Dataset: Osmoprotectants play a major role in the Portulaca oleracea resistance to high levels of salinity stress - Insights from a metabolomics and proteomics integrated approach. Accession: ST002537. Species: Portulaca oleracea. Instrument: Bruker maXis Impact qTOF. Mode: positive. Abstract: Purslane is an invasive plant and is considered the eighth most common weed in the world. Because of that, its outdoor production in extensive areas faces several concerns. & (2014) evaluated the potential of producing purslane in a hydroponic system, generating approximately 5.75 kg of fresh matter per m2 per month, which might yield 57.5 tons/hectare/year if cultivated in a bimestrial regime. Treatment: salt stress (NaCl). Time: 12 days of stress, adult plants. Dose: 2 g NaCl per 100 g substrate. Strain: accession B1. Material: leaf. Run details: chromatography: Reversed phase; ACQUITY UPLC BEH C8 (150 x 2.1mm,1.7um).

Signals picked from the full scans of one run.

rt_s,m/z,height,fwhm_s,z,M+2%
895,100.1,1.5e3,4,-,-
897,282.3,2.4e3,22,-,-
897,97.5,1.4e3,4,-,-
898,101.1,2.6e3,22,-,-
900,368.4,2.5e3,36,-,-
900,141.2,2.4e3,7,-,-
900,85.1,2.2e3,6,-,-
901,309.1,1.8e3,10,-,-
902,522.1,1.8e3,6,-,-
902,280.2,2.1e3,11,-,-
902,360.1,1.9e3,3,-,-
902,263.2,1.4e3,6,-,-
902,383.2,2.1e3,3,-,-
902,494.6,1.4e3,4,-,-
903,323.1,1.7e3,6,-,-
904,284.3,2.7e3,23,-,-
905,294.1,1.6e3,4,-,-
905,276.1,2.8e3,4,-,-
905,223.1,2.2e3,5,-,-
905,162.0,1.4e3,3,-,-
905,278.0,1.1e3,2,-,-
905,288.1,1.2e3,2,-,-
906,446.7,1.7e3,3,-,-
906,316.6,1.6e3,3,-,-
906,162.0,1.6e3,2,-,-
906,310.3,1.9e3,7,-,-
906,420.1,1.7e3,4,-,-
907,672.5,1.9e3,4,-,-
911,273.2,2.5e3,5,-,-
911,548.4,1.3e3,2,-,-
911,226.2,1.7e3,28,-,-
911,201.0,1.5e3,10,-,-
912,245.9,1.3e3,2,-,-
913,283.3,2.0e3,2,-,-
913,551.6,1.6e3,7,-,-
914,283.3,2.2e3,13,-,-
914,302.1,1.2e3,2,-,-
914,265.3,2.0e3,5,-,-
914,494.6,1.3e3,12,-,-
915,384.3,1.6e3,9,-,-
